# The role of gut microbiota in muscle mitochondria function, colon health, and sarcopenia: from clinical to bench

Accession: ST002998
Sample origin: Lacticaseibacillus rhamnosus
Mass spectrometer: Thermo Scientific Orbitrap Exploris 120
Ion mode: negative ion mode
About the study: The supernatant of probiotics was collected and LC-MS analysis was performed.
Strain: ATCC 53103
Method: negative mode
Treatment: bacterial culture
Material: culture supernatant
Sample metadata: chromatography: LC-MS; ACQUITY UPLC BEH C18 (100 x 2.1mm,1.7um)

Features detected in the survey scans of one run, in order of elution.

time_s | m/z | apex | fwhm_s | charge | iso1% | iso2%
28 | 236.1 | 1.5e6 | 3 | - | - | -
28 | 455.2 | 1.3e6 | 3 | - | - | -
28 | 248.1 | 9.8e5 | 3 | - | - | -
28 | 332.2 | 7.1e5 | 5 | - | - | -
28 | 381.3 | 6.6e5 | 3 | - | - | -
28 | 459.3 | 6.2e5 | 3 | - | - | -
28 | 205.1 | 6.1e5 | 3 | - | - | -
28 | 585.3 | 5.4e5 | 5 | - | - | -
28 | 264.1 | 5.3e5 | 11 | - | - | -
28 | 206.1 | 4.2e5 | 13 | - | - | -
28 | 384.2 | 3.9e5 | 3 | - | - | -
28 | 273.1 | 3.8e5 | 3 | - | - | -
28 | 315.2 | 3.6e5 | 3 | - | - | -
28 | 337.1 | 3.3e5 | 3 | - | - | -
28 | 691.4 | 3.0e5 | 7 | - | - | -
28 | 340.1 | 2.8e5 | 4 | - | - | -
28 | 352.1 | 2.7e5 | 3 | - | - | -
28 | 391.2 | 2.3e5 | 5 | - | - | -
28 | 339.1 | 2.2e5 | 4 | - | - | -
28 | 312.1 | 2.0e5 | 7 | - | - | -
28 | 366.2 | 1.9e5 | 5 | - | - | -
28 | 528.2 | 1.4e5 | 3 | - | - | -
29 | 271.2 | 1.0e6 | 3 | - | - | -
29 | 140.0 | 8.1e5 | 3 | - | - | -
29 | 443.2 | 7.4e5 | 3 | - | - | -
29 | 777.4 | 6.7e5 | 8 | 1 | 45 | -
29 | 341.1 | 3.2e5 | 5 | - | - | -
29 | 100.0 | 3.1e5 | 4 | - | - | -
29 | 327.1 | 1.5e6 | 3 | - | - | -
29 | 180.1 | 1.5e6 | 7 | - | - | -
29 | 375.1 | 1.0e6 | 3 | 1 | 29 | -
29 | 405.1 | 8.9e5 | 3 | - | - | -
29 | 247.1 | 8.2e5 | 5 | - | - | -
29 | 328.1 | 7.5e5 | 3 | - | - | -
29 | 120.0 | 3.0e5 | 3 | - | - | -
29 | 781.5 | 2.2e5 | 8 | - | - | -
30 | 243.2 | 1.3e6 | 3 | - | - | -
30 | 256.1 | 9.1e5 | 3 | - | - | -
30 | 109.0 | 6.2e5 | 11 | - | - | -
30 | 348.1 | 4.8e5 | 3 | - | - | -
30 | 324.1 | 2.0e5 | 11 | - | - | -
31 | 144.0 | 1.1e6 | 3 | - | - | -
31 | 103.0 | 7.3e5 | 3 | - | - | -
31 | 394.2 | 6.8e5 | 3 | - | - | -
31 | 821.4 | 6.5e5 | 8 | 1 | 30 | -
31 | 693.4 | 4.2e5 | 5 | - | - | -
31 | 825.5 | 1.9e5 | 3 | - | - | -
31 | 393.2 | 1.7e5 | 2 | - | - | -
31 | 848.5 | 1.7e5 | 5 | - | - | -
31 | 336.1 | 1.2e5 | 8 | - | - | -
31 | 208.1 | 1.3e6 | 5 | - | - | -
31 | 210.1 | 1.1e6 | 9 | - | - | -
31 | 761.4 | 1.4e5 | 9 | - | - | -
31 | 953.5 | 1.1e5 | 7 | - | - | -
32 | 252.1 | 5.2e5 | 9 | - | - | -
32 | 673.4 | 2.1e5 | 5 | - | - | -
32 | 866.5 | 1.5e5 | 5 | - | - | -
32 | 343.2 | 9.5e4 | 3 | - | - | -
33 | 193.1 | 1.4e6 | 3 | - | - | -
33 | 219.0 | 9.2e5 | 3 | - | - | -
33 | 213.1 | 7.6e5 | 3 | - | - | -
33 | 215.2 | 6.6e5 | 4 | - | - | -
33 | 106.0 | 3.2e5 | 3 | - | - | -
33 | 350.1 | 1.2e5 | 9 | - | - | -
33 | 365.1 | 9.3e4 | 4 | - | - | -
33 | 292.1 | 1.5e6 | 4 | - | - | -
33 | 155.1 | 1.4e6 | 4 | - | - | -
33 | 167.1 | 1.1e6 | 3 | - | - | -
33 | 137.0 | 5.7e5 | 3 | - | - | -
33 | 396.1 | 4.8e5 | 3 | - | - | -
33 | 302.1 | 3.8e5 | 3 | - | - | -
33 | 279.2 | 3.4e5 | 5 | - | - | -
33 | 527.3 | 3.1e5 | 5 | - | - | -
33 | 356.1 | 2.2e5 | 9 | - | - | -
33 | 342.1 | 1.7e5 | 6 | - | - | -
33 | 340.1 | 1.5e5 | 5 | - | - | -
33 | 869.5 | 8.9e4 | 3 | - | - | -
34 | 176.0 | 1.2e6 | 4 | - | - | -
34 | 241.1 | 1.0e6 | 3 | - | - | -
34 | 229.0 | 8.7e5 | 5 | - | - | -
34 | 475.3 | 7.9e5 | 3 | - | - | -
34 | 251.1 | 7.1e5 | 3 | - | - | -
34 | 291.1 | 6.7e5 | 3 | - | - | -
34 | 323.1 | 6.4e5 | 3 | - | - | -
34 | 341.3 | 5.5e5 | 7 | 1 | 31 | -
34 | 266.1 | 3.7e5 | 5 | - | - | -
34 | 303.1 | 3.4e5 | 4 | - | - | -
34 | 425.2 | 3.2e5 | 5 | - | - | -
34 | 376.1 | 3.0e5 | 3 | - | - | -
34 | 417.3 | 2.0e5 | 4 | - | - | -
34 | 361.2 | 1.5e5 | 8 | - | - | -
34 | 333.1 | 1.4e5 | 5 | - | - | -
35 | 204.1 | 1.3e6 | 3 | - | - | -
35 | 86.0 | 1.2e6 | 5 | - | - | -
35 | 159.0 | 1.1e6 | 9 | - | - | -
35 | 357.1 | 9.7e5 | 5 | - | - | -
35 | 469.2 | 9.0e5 | 4 | 1 | 26 | -
35 | 348.1 | 6.0e5 | 4 | - | - | -
35 | 160.1 | 5.1e5 | 5 | - | - | -
35 | 319.2 | 4.9e5 | 5 | - | - | -
35 | 306.1 | 4.4e5 | 12 | - | - | -
35 | 298.1 | 3.4e5 | 6 | - | - | -
35 | 352.1 | 3.1e5 | 4 | - | - | -
35 | 434.2 | 2.1e5 | 5 | - | - | -
35 | 331.0 | 1.6e5 | 7 | - | - | -
35 | 332.9 | 1.3e5 | 5 | - | - | -
35 | 97.0 | 1.0e6 | 5 | - | - | -
35 | 99.0 | 1.0e6 | 5 | - | - | -
35 | 154.0 | 8.4e5 | 4 | - | - | -
35 | 296.1 | 7.4e5 | 5 | - | - | -
35 | 117.0 | 5.9e5 | 6 | - | - | -
35 | 75.0 | 5.6e5 | 11 | - | - | -
35 | 321.0 | 3.7e5 | 3 | - | - | -
35 | 461.3 | 3.6e5 | 3 | - | - | -
35 | 265.1 | 2.9e5 | 5 | - | - | -
35 | 571.3 | 2.4e5 | 3 | - | - | -
35 | 330.2 | 2.3e5 | 3 | - | - | -
35 | 100.0 | 2.3e5 | 4 | - | - | -
35 | 347.1 | 1.7e5 | 5 | - | - | -
36 | 496.3 | 2.8e5 | 5 | - | - | -
36 | 477.3 | 2.5e5 | 4 | - | - | -
37 | 198.1 | 1.4e6 | 4 | - | - | -
37 | 278.1 | 9.4e5 | 5 | - | - | -
37 | 397.3 | 5.8e5 | 3 | - | - | -
37 | 395.2 | 2.3e5 | 6 | - | - | -
37 | 337.2 | 2.0e5 | 6 | - | - | -
37 | 378.1 | 8.0e4 | 5 | - | - | -
37 | 513.3 | 1.3e6 | 7 | 1 | 30 | -
37 | 392.2 | 1.3e6 | 3 | - | - | -
37 | 244.0 | 1.3e6 | 3 | - | - | -
37 | 273.1 | 8.8e5 | 3 | - | - | -
38 | 473.3 | 1.0e6 | 3 | 1 | 17 | -
38 | 151.0 | 8.9e5 | 8 | - | - | -
38 | 540.3 | 5.1e5 | 4 | - | - | -
38 | 453.1 | 4.0e5 | 9 | - | - | -
38 | 335.1 | 3.5e5 | 2 | - | - | -
38 | 246.1 | 3.3e5 | 12 | - | - | -
38 | 497.3 | 2.7e5 | 7 | - | - | -
39 | 155.1 | 1.2e6 | 3 | - | - | -
39 | 145.1 | 3.9e5 | 13 | - | - | -
39 | 122.0 | 1.4e6 | 3 | - | - | -
39 | 584.3 | 1.2e6 | 4 | - | - | -
39 | 406.2 | 8.8e5 | 4 | - | - | -
39 | 501.3 | 7.5e5 | 3 | - | - | -
39 | 413.1 | 5.5e5 | 5 | - | - | -
39 | 479.3 | 4.8e5 | 4 | - | - | -
40 | 171.1 | 1.0e6 | 3 | - | - | -
40 | 387.1 | 9.7e5 | 9 | - | - | -
40 | 241.1 | 9.7e5 | 3 | - | - | -
40 | 707.3 | 4.1e5 | 3 | - | - | -
40 | 287.1 | 4.0e5 | 12 | - | - | -
40 | 74.0 | 3.4e5 | 9 | - | - | -
40 | 251.1 | 2.9e5 | 5 | - | - | -
41 | 628.3 | 1.4e6 | 5 | - | - | -
41 | 103.1 | 9.8e5 | 5 | - | - | -
41 | 287.2 | 6.3e5 | 3 | - | - | -
41 | 471.1 | 5.1e5 | 3 | - | - | -
41 | 544.3 | 4.4e5 | 5 | - | - | -
41 | 436.2 | 2.9e5 | 4 | - | - | -
41 | 383.1 | 2.6e5 | 6 | - | - | -
41 | 91.0 | 2.4e5 | 7 | - | - | -
41 | 373.1 | 1.2e6 | 3 | - | - | -
41 | 369.1 | 9.7e5 | 4 | - | - | -
41 | 385.1 | 7.2e5 | 5 | - | - | -
41 | 345.1 | 5.9e5 | 7 | - | - | -
41 | 304.1 | 4.2e5 | 7 | - | - | -
42 | 339.1 | 5.1e5 | 10 | - | - | -
43 | 839.4 | 1.3e6 | 5 | 1 | 39 | -
43 | 537.2 | 8.3e5 | 5 | - | - | -
43 | 588.3 | 5.9e5 | 5 | - | - | -
43 | 883.5 | 4.3e5 | 8 | - | - | -
43 | 274.1 | 3.9e5 | 7 | - | - | -
44 | 264.1 | 8.8e5 | 5 | - | - | -
44 | 124.0 | 8.0e5 | 7 | - | - | -
44 | 368.1 | 7.2e5 | 3 | - | - | -
44 | 341.1 | 5.6e5 | 9 | - | - | -
45 | 141.0 | 1.3e6 | 7 | - | - | -
45 | 136.0 | 1.0e6 | 5 | - | - | -
45 | 632.3 | 7.6e5 | 4 | - | - | -
45 | 355.1 | 6.0e5 | 5 | - | - | -
45 | 370.1 | 5.4e5 | 4 | - | - | -
45 | 150.1 | 3.7e5 | 13 | - | - | -
45 | 108.0 | 2.6e5 | 5 | - | - | -
45 | 204.1 | 2.0e5 | 3 | - | - | -
45 | 109.0 | 1.9e5 | 3 | - | - | -
46 | 336.1 | 6.8e5 | 3 | - | - | -
46 | 761.4 | 6.7e5 | 6 | - | - | -
46 | 348.2 | 4.1e5 | 5 | - | - | -
46 | 393.1 | 3.4e5 | 3 | - | - | -
46 | 283.3 | 3.3e5 | 34 | - | - | -
46 | 81.5 | 2.0e5 | 4 | - | - | -
47 | 359.1 | 1.0e6 | 4 | - | - | -
47 | 255.2 | 5.3e5 | 33 | - | - | -
47 | 314.2 | 1.3e6 | 4 | - | - | -
47 | 263.2 | 1.1e6 | 7 | - | - | -
47 | 172.1 | 9.1e5 | 11 | - | - | -
47 | 323.1 | 9.0e5 | 4 | - | - | -
47 | 301.1 | 8.6e5 | 12 | 1 | 26 | -
47 | 676.4 | 7.4e5 | 7 | - | - | -
47 | 673.4 | 5.7e5 | 7 | - | - | -
